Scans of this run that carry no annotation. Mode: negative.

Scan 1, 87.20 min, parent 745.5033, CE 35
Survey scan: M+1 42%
(255.2898) 100
(279.3232) 77
(509.4342) 22
(682.1116) 19
(489.1597) 19
(508.5644) 18
(507.4916) 15
(415.4810) 12
(681.1940) 12
(416.3242) 11
(490.3685) 8
(510.3637) 8
(465.0140) 6
(483.2994) 4

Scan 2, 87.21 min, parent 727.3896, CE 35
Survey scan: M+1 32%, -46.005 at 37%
(663.3741) 100
(681.4687) 62
(279.2661) 36
(249.2191) 24
(680.8419) 21
(662.7053) 20
(708.3570) 16
(431.1249) 14
(464.3554) 11
(709.1077) 10
(280.2413) 10
(642.9946) 8
(694.3952) 7
(297.1404) 7

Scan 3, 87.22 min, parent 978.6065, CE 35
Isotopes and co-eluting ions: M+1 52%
(483.2789) 100
(924.4638) 23
(586.2460) 18
(937.9753) 10
(934.1938) 9
(913.0481) 8
(537.6588) 6
(735.4830) 6
(834.0297) 6

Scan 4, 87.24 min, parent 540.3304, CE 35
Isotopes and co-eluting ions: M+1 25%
(480.3078) 100

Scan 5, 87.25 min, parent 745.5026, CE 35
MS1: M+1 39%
(279.2488) 100
(255.2023) 84
(256.2252) 45
(280.2313) 43
(682.0290) 32
(509.3179) 23
(465.4400) 17
(489.2020) 17
(416.2095) 16
(507.3572) 15
(686.2859) 12
(415.4266) 11
(724.0758) 8
(483.3438) 8

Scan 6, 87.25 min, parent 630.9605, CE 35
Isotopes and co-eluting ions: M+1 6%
(331.0920) 100
(381.0440) 62
(281.0577) 36
(218.9157) 36
(563.3292) 36
(368.9205) 35
(280.2562) 33
(569.1815) 32
(590.9878) 27
(584.7637) 27
(580.3077) 26
(489.3044) 17
(571.2051) 15
(345.3681) 14

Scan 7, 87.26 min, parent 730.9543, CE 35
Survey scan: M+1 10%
(666.1461) 100
(713.0110) 85
(713.6456) 67
(331.0508) 60
(686.5156) 60
(399.7931) 57
(481.2031) 52
(572.5635) 52
(280.8123) 47
(687.5500) 45
(563.0812) 44
(506.2000) 43
(581.0348) 40
(423.3670) 39

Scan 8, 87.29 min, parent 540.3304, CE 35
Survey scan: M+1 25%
(480.3414) 100

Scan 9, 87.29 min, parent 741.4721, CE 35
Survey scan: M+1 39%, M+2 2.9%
(505.3494) 100
(277.2522) 17
(279.3134) 5
(483.3713) 4
(413.2159) 4
(280.2340) 3

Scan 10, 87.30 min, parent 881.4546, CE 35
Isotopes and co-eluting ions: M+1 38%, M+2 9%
(821.3959) 100
(860.8621) 78
(430.8842) 77
(863.4025) 57
(803.2753) 54
(763.6861) 51
(813.6633) 49
(801.6642) 42
(488.9186) 36
(331.2191) 33
(761.3040) 31
(619.7905) 29
(765.4323) 27
(837.2696) 26

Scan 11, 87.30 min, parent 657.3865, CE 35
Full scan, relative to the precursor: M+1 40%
(423.3507) 100
(405.2875) 34
(251.2206) 8
(187.1413) 6
(611.3030) 5
(639.2794) 4
(253.2267) 3
(595.1933) 3
(447.5119) 2
(511.2095) 2
(581.4526) 2
(621.5559) 2

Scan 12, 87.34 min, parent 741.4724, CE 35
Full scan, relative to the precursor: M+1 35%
(505.3085) 100
(277.3207) 20
(279.3358) 5
(483.1808) 3
(413.2906) 2

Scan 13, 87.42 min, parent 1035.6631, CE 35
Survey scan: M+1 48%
(1017.3057) 100
(948.4852) 68
(708.6668) 58
(704.9014) 57
(825.2214) 57
(703.7582) 36
(932.7130) 35
(992.0449) 33
(1014.8739) 27
(975.6803) 26
(803.4017) 21
(991.2794) 15

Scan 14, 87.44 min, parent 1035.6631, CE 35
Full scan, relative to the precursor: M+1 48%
(1018.2079) 100
(899.3160) 94
(766.5553) 77
(1016.8887) 53
(964.1742) 51
(760.0713) 47
(872.8696) 46
(689.7599) 39
(953.1707) 26
(866.0446) 25
(993.3032) 23
(968.0300) 21

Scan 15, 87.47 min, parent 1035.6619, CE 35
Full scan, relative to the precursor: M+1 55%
(1015.0811) 100
(1017.0927) 50
(881.7515) 42
(843.5305) 36
(882.9603) 36
(988.9166) 30
(987.6771) 29
(705.1539) 26
(439.3934) 26
(703.8551) 21
(962.1013) 20
(643.2177) 14

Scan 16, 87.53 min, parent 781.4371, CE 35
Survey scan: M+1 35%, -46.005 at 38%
(735.1844) 100
(737.5887) 18
(639.2864) 17
(531.5918) 15
(431.0837) 13
(763.1497) 12
(553.7462) 11
(530.9578) 11
(546.2935) 10
(381.2239) 9
(339.0837) 9
(761.0161) 8
(705.2021) 8
(722.4941) 7

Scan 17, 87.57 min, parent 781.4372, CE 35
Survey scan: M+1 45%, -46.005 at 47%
(735.2094) 100
(763.1299) 72
(737.2077) 23
(749.3885) 22
(676.1220) 19
(758.3676) 12
(693.3648) 12
(719.4092) 12
(705.2164) 12
(661.3250) 11
(281.1015) 10
(762.3742) 9
(601.0792) 9
(431.0640) 9

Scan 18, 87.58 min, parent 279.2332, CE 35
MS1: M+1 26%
(261.2707) 100
(259.3192) 8
(235.0945) 6
(249.1491) 5
(251.3090) 4
(194.8918) 3
(205.0731) 3
(207.0298) 3
(243.2263) 2
(221.1961) 2
(161.0123) 2
(264.1429) 2
(149.0644) 2

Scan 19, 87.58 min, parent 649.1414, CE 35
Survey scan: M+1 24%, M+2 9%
(605.1683) 100
(630.6185) 19
(589.3193) 13
(631.5472) 10
(613.2839) 6
(470.1631) 5
(628.8724) 5
(208.1448) 5
(273.2570) 5
(443.1393) 4
(593.6193) 4
(581.5242) 4
(389.8176) 3
(313.3270) 3

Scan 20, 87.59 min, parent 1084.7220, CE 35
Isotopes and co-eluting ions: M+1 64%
(1054.4299) 100
(1066.6190) 39
(823.1384) 29
(1040.9124) 18
(1052.5374) 16

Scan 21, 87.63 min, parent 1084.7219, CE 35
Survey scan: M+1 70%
(415.3073) 100
(728.4907) 61
(864.0171) 59

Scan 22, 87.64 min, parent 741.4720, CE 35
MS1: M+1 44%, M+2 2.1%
(505.2322) 100
(506.2664) 63
(277.2473) 12
(278.3069) 8
(696.3337) 4
(413.4020) 3
(483.2887) 3
(253.0201) 3
(480.7559) 2

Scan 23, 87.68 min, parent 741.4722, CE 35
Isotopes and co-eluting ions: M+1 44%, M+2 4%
(505.2709) 100
(506.3206) 48
(277.1302) 15
(278.3151) 10
(281.2643) 3
(412.3653) 3
(463.5100) 2

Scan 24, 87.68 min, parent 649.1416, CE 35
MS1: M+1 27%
(605.2243) 100
(631.4359) 5
(603.2056) 5
(537.3759) 5
(501.5561) 4
(573.2391) 4
(450.2049) 2
(588.4506) 2
(432.2818) 2
(590.6778) 2
(630.5214) 2

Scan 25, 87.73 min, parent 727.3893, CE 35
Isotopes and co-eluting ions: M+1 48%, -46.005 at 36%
(663.2131) 100
(681.2664) 74
(279.2092) 57
(249.1728) 26
(431.4643) 18
(449.1563) 16
(697.6450) 10
(297.1411) 8
(667.6359) 8
(413.4340) 8
(662.4824) 7
(682.9376) 7
(709.6995) 7
(637.3313) 7

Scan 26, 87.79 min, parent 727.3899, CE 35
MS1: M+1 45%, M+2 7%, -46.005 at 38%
(663.1597) 100
(681.2967) 74
(267.2510) 32
(249.0417) 15
(709.1166) 14
(643.1896) 11
(431.2438) 10
(213.1402) 10
(695.7980) 8
(297.3157) 8
(353.0963) 7
(553.5172) 6
(280.1721) 6
(623.1681) 5

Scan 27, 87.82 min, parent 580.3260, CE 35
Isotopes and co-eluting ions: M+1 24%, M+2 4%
(562.3864) 100
(365.2446) 13
(347.2742) 6

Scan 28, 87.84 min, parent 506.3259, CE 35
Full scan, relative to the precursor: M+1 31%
(242.0866) 100
(462.2863) 36
(488.5475) 24
(364.3242) 24
(463.3391) 22
(460.3512) 20
(227.1795) 18
(442.9575) 17
(446.3630) 16
(168.0554) 16
(282.3444) 15
(432.2812) 13
(483.1701) 11
(373.2806) 10

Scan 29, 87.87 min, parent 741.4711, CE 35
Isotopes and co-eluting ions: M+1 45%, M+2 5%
(505.3005) 100
(279.2421) 5
(483.2637) 4
(280.3169) 3

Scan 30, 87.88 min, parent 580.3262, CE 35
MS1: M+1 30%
(562.3249) 100
(365.3867) 10
(347.3962) 8

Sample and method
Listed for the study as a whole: Petroselinum crispum, blank sample
Instrument: LTQ-FT (Thermo Fisher Scientific)
This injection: tissue: shoot; cultivar: Paramount; treatment: greenhouse grown, 34S labeled; organism: Petroselinum crispum
Study: LC-MS analysis of parsley
